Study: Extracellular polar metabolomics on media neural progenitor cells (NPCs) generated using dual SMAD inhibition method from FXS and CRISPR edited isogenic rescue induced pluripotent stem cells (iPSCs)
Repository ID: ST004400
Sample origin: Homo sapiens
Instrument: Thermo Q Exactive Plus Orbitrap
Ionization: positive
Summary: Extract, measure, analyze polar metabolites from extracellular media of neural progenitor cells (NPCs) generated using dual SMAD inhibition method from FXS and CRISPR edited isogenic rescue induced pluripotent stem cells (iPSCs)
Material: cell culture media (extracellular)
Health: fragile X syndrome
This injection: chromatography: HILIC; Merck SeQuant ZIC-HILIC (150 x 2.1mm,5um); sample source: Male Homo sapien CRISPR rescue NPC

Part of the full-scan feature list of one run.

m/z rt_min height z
301.205 3.28 8.2e4 -
178.108 3.28 7.2e4 -
96.045 3.31 3.9e5 -
178.114 3.31 2.7e5 -
399.027 3.31 1.4e5 -
198.112 3.31 7.1e4 -
128.090 3.31 6.3e4 -
196.133 3.33 1.5e5 -
298.149 3.33 7.8e4 -
275.110 3.33 7.0e4 -
170.096 3.33 6.2e4 -
178.131 3.35 3.0e5 -
179.119 3.35 1.9e5 -
191.081 3.35 8.4e4 -
177.095 3.35 8.1e4 -
119.118 3.35 8.0e4 -
166.040 3.35 7.7e4 -
140.107 3.35 6.3e4 -
305.099 3.38 3.4e5 -
275.089 3.38 2.7e5 -
326.243 3.38 2.6e5 -
128.071 3.38 2.5e5 -
112.076 3.38 2.3e5 -
267.170 3.38 1.4e5 -
297.154 3.38 1.2e5 -
657.308 3.38 1.1e5 -
366.160 3.38 1.0e5 -
118.123 3.38 8.6e4 -
101.060 3.38 8.5e4 -
417.252 3.38 7.1e4 -
111.044 3.38 6.5e4 -
250.987 3.38 6.2e4 -
164.092 3.40 3.0e5 -
188.092 3.40 1.5e5 -
220.040 3.40 9.2e4 -
134.071 3.40 7.4e4 -
215.102 3.40 7.3e4 -
761.392 3.40 7.1e4 -
251.185 3.40 6.0e4 -
156.102 3.40 5.4e4 -
320.294 3.42 4.4e5 1
263.096 3.42 1.3e5 -
131.090 3.42 1.3e5 -
168.076 3.42 1.2e5 -
546.487 3.42 1.0e5 -
353.145 3.42 9.5e4 -
245.099 3.42 8.6e4 -
148.116 3.42 8.5e4 -
383.217 3.42 8.5e4 -
169.133 3.42 7.6e4 -
216.123 3.42 7.0e4 -
135.055 3.42 7.0e4 -
407.131 3.42 6.6e4 -
103.955 3.45 1.9e5 -
237.911 3.45 1.6e5 -
131.162 3.45 1.5e5 -
203.139 3.45 1.3e5 -
105.954 3.45 8.7e4 -
92.058 3.45 7.2e4 -
120.091 3.45 6.6e4 -
197.103 3.47 1.0e5 -
113.060 3.47 6.8e4 -
148.042 3.49 4.7e5 -
170.117 3.49 3.0e5 -
150.077 3.49 1.7e5 -
140.070 3.49 1.2e5 -
142.123 3.49 1.2e5 -
188.128 3.49 9.1e4 -
124.112 3.49 7.7e4 -
246.170 3.49 7.5e4 -
280.096 3.49 5.2e4 -
118.090 3.52 9.9e4 -
253.128 3.54 2.1e5 -
167.118 3.54 9.0e4 -
127.050 3.54 8.3e4 -
119.085 3.54 7.5e4 -
177.113 3.54 7.4e4 -
174.128 3.57 1.4e5 -
270.154 3.57 1.1e5 -
252.109 3.57 1.0e5 -
176.118 3.57 9.9e4 -
182.129 3.57 9.8e4 -
177.138 3.57 9.5e4 -
400.243 3.57 8.7e4 -
183.076 3.57 7.6e4 -
250.987 3.57 7.4e4 -
121.076 3.57 7.0e4 -
126.077 3.57 6.9e4 -
204.138 3.57 6.6e4 -
82.066 3.57 6.0e4 -
144.065 3.59 2.3e5 -
153.066 3.59 1.8e5 -
162.076 3.59 8.1e4 -
312.201 3.59 7.4e4 -
147.055 3.59 6.0e4 -
636.379 3.59 5.5e4 -
131.085 3.61 2.2e5 -
87.056 3.61 1.8e5 -
128.090 3.61 7.9e4 -
128.082 3.61 7.5e4 -
126.103 3.64 3.7e5 -
210.079 3.64 3.1e5 -
372.318 3.64 1.3e5 -
127.039 3.64 9.4e4 -
170.073 3.66 4.6e5 -
128.953 3.66 1.6e5 -
179.119 3.66 1.1e5 -
182.048 3.66 8.7e4 -
261.121 3.66 6.1e4 -
123.085 3.69 4.6e5 -
170.071 3.69 1.8e5 -
106.053 3.69 8.9e4 -
158.173 3.69 7.4e4 -
180.102 3.69 6.3e4 -
171.138 3.69 5.7e4 -
100.022 3.71 9.7e4 -
511.214 3.71 8.7e4 -
274.054 3.71 8.4e4 -
142.106 3.71 7.7e4 -
93.045 3.73 1.6e5 -
248.077 3.73 1.0e5 -
278.247 3.73 9.8e4 -
106.065 3.73 8.1e4 -
761.392 3.73 7.5e4 -
832.238 3.73 6.4e4 -
171.078 3.76 3.8e5 -
193.097 3.76 1.9e5 -
118.090 3.76 1.0e5 -
223.107 3.76 9.1e4 -
182.081 3.76 7.2e4 -
208.108 3.76 6.5e4 -
195.076 3.76 6.4e4 -
249.144 3.76 5.6e4 -
170.091 3.78 2.4e5 -
198.149 3.78 7.5e4 -
206.030 3.78 7.3e4 -
119.085 3.78 7.0e4 -
140.107 3.78 6.1e4 -
124.039 3.80 1.9e5 -
170.100 3.80 1.2e5 -
170.011 3.80 9.4e4 -
652.410 3.80 9.3e4 -
521.336 3.80 7.9e4 -
200.237 3.80 7.6e4 -
223.165 3.80 6.9e4 -
171.109 3.80 5.4e4 -
137.046 3.83 2.9e5 -
399.127 3.83 8.1e4 -
177.095 3.83 7.5e4 -
384.222 3.83 7.0e4 -
250.987 3.83 6.6e4 -
170.065 3.85 1.0e5 -
186.076 3.85 9.7e4 -
111.044 3.85 8.6e4 -
255.243 3.85 7.8e4 -
281.116 3.85 7.1e4 -
371.227 3.85 6.4e4 -
160.043 3.85 6.4e4 -
91.055 3.88 4.2e5 -
116.071 3.88 4.0e5 -
335.110 3.88 2.0e5 -
377.145 3.88 1.8e5 -
151.061 3.88 1.4e5 -
454.212 3.88 1.2e5 -
229.154 3.88 9.5e4 -
96.064 3.88 8.5e4 -
322.134 3.88 8.2e4 -
534.311 3.88 8.0e4 -
410.186 3.88 7.9e4 -
231.084 3.88 7.1e4 -
131.070 3.88 5.0e4 -
98.060 3.90 1.3e5 -
169.072 3.90 8.5e4 -
164.118 3.90 7.3e4 -
199.053 3.90 7.1e4 -
550.628 3.90 6.8e4 -
289.125 3.90 6.2e4 -
113.071 3.92 4.1e5 -
232.154 3.92 4.0e5 -
230.247 3.92 2.9e5 -
138.066 3.92 2.3e5 -
137.082 3.92 2.1e5 -
101.108 3.92 1.9e5 -
291.084 3.92 1.9e5 -
158.096 3.92 1.9e5 -
108.045 3.92 1.1e5 -
118.123 3.92 1.0e5 -
467.188 3.92 8.7e4 -
187.144 3.92 6.7e4 -
282.154 3.92 6.3e4 -
164.057 3.92 5.9e4 -
279.101 3.92 5.9e4 -
169.069 3.95 1.1e5 -
366.160 3.95 7.9e4 -
257.959 3.95 6.9e4 -
122.086 3.95 6.4e4 -
301.205 3.95 6.1e4 -
230.102 3.95 6.0e4 -
73.085 3.95 5.8e4 -
209.102 3.97 2.2e5 -
